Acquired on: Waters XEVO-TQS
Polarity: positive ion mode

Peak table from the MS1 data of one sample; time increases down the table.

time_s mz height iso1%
258 180.122 4.7e6 -
258 196.508 3.6e6 -
258 165.017 3.4e6 -
260 422.510 8.0e6 -
260 401.580 5.1e6 -
262 267.233 4.4e6 -
264 400.492 1.9e7 -
264 401.388 1.1e7 -
264 401.516 9.5e6 -
264 423.214 9.3e6 -
264 401.644 5.4e6 -
264 55.888 4.2e6 -
266 267.297 8.7e6 -
266 155.928 6.4e6 -
268 278.498 8.2e6 -
268 269.538 7.7e6 -
268 121.046 5.2e6 -
270 278.562 6.9e6 -
270 196.764 6.1e6 -
270 197.148 4.3e6 -
272 462.001 1.3e8 -
272 462.065 1.2e8 -
272 461.873 1.2e8 -
272 461.809 1.1e8 -
272 462.129 1.1e8 -
272 461.937 1.1e8 -
272 461.745 1.1e8 -
272 462.193 1.0e8 -
272 461.617 1.0e8 -
272 462.257 9.5e7 -
272 462.385 6.8e7 -
272 461.489 6.4e7 -
272 462.513 4.3e7 -
272 445.040 3.8e7 -
272 445.104 3.7e7 -
272 444.848 3.6e7 -
272 444.656 3.6e7 -
272 444.912 3.6e7 -
272 444.720 3.5e7 -
272 444.976 3.2e7 -
272 444.784 3.2e7 -
272 461.425 3.1e7 -
272 445.168 3.0e7 -
272 444.592 2.9e7 -
272 462.897 2.8e7 -
272 463.089 2.7e7 -
272 445.232 2.6e7 -
272 444.528 2.2e7 -
272 445.296 2.2e7 -
272 445.360 2.0e7 -
272 444.464 1.6e7 -
272 445.424 1.6e7 -
272 466.801 8.8e6 -
272 156.120 5.3e6 -
272 197.020 4.6e6 -
274 466.865 9.7e6 -
274 227.358 4.1e6 -
276 180.314 1.1e7 -
276 155.864 7.0e6 -
276 155.608 6.8e6 -
276 127.766 6.6e6 -
278 179.354 1.6e7 -
278 267.745 9.7e6 -
278 267.361 9.0e6 -
278 196.956 6.1e6 -
278 196.636 6.0e6 -
278 242.271 4.3e6 -
280 505.524 1.3e8 -
280 506.421 1.3e8 -
280 506.485 1.1e8 -
280 506.549 7.5e7 -
280 506.613 7.4e7 -
280 506.677 7.4e7 -
280 505.460 7.1e7 -
280 506.933 6.2e7 -
280 507.125 6.2e7 -
280 506.741 6.1e7 -
280 506.869 6.1e7 -
280 506.805 6.1e7 -
280 507.061 5.9e7 -
280 506.997 5.8e7 -
280 507.189 5.5e7 -
280 507.253 4.7e7 -
280 488.883 3.6e7 -
280 488.947 3.6e7 -
280 488.819 3.5e7 -
280 489.139 3.2e7 -
280 488.627 2.8e7 -
280 507.445 2.8e7 -
280 489.203 2.7e7 -
280 267.873 1.1e7 -
280 489.587 9.7e6 -
280 147.608 9.2e6 -
280 267.937 8.9e6 -
280 227.294 6.4e6 -
280 103.636 5.5e6 -
280 269.410 5.3e6 -
282 154.776 5.4e6 -
284 147.800 1.0e7 -
284 237.791 5.1e6 -
287 551.096 7.0e7 -
287 147.864 9.3e6 -
287 147.544 9.2e6 -
287 278.626 9.0e6 -
287 267.809 8.8e6 -
287 268.065 8.0e6 -
287 148.120 7.5e6 -
287 103.892 7.1e6 -
287 103.700 6.3e6 -
287 267.233 6.3e6 -
289 267.617 1.1e7 -
289 148.056 8.0e6 -
291 593.531 1.3e8 -
291 594.428 1.3e8 -
291 594.492 1.1e8 -
291 594.556 1.1e8 -
291 593.468 8.6e7 -
291 147.736 9.3e6 -
291 278.946 7.9e6 -
295 638.271 1.3e8 -
295 637.695 1.3e8 -
295 453.680 1.3e8 -
295 453.808 1.3e8 -
295 453.744 1.3e8 -
295 637.631 1.3e8 -
295 454.000 1.3e8 -
295 454.192 1.3e8 -
295 453.936 1.3e8 -
295 453.872 1.3e8 -
295 454.128 1.3e8 -
295 454.064 1.3e8 -
295 452.528 1.2e8 -
295 454.256 1.2e8 -
295 454.320 1.1e8 -
297 207.133 1.7e7 -
297 206.941 1.7e7 -
299 173.018 1.6e7 -
299 172.954 1.5e7 -
299 227.230 1.4e7 -
299 172.826 1.3e7 -
301 173.146 1.3e7 -
303 162.905 1.8e7 -
303 162.713 1.8e7 -
305 267.617 7.9e6 -
311 646.848 4.5e7 -
313 645.568 1.3e8 -
313 646.144 1.3e8 -
313 644.544 1.3e8 -
313 644.480 7.2e7 -
313 606.269 4.8e7 -
313 648.960 2.3e7 -
313 648.832 2.2e7 -
313 648.768 2.2e7 -
313 648.896 2.1e7 -
313 648.704 2.0e7 -
313 648.512 2.0e7 -
313 648.640 1.9e7 -
313 648.576 1.8e7 -
313 649.088 1.7e7 -
313 647.744 1.5e7 -
313 649.152 1.5e7 -
313 649.280 1.4e7 -
313 649.216 1.4e7 -
313 650.944 1.4e7 -
313 648.256 1.2e7 -
313 648.384 1.2e7 -
313 649.728 1.2e7 -
313 649.344 1.1e7 -
313 647.872 1.1e7 -
313 649.408 1.1e7 -
313 627.070 9.8e6 -
313 607.549 8.0e6 -
315 645.632 1.3e8 -
315 645.824 1.3e8 -
315 609.853 8.8e7 -
315 605.629 8.4e7 -
315 605.821 6.8e7 -
315 606.012 5.9e7 -
315 605.948 5.7e7 -
315 606.141 5.5e7 -
315 606.333 5.0e7 -
315 606.396 4.0e7 -
315 606.461 3.5e7 -
315 647.232 3.2e7 -
315 606.909 2.1e7 -
315 206.813 2.0e7 -
315 206.877 2.0e7 -
315 606.717 1.9e7 -
315 207.069 1.8e7 -
315 606.845 1.7e7 -
315 606.973 1.6e7 -
315 206.749 1.6e7 -
315 607.165 1.5e7 -
315 607.293 1.4e7 -
315 648.448 1.3e7 -
315 647.616 1.2e7 -
315 651.008 1.1e7 -
315 626.878 1.1e7 -
315 650.624 1.0e7 -
315 649.536 1.0e7 -
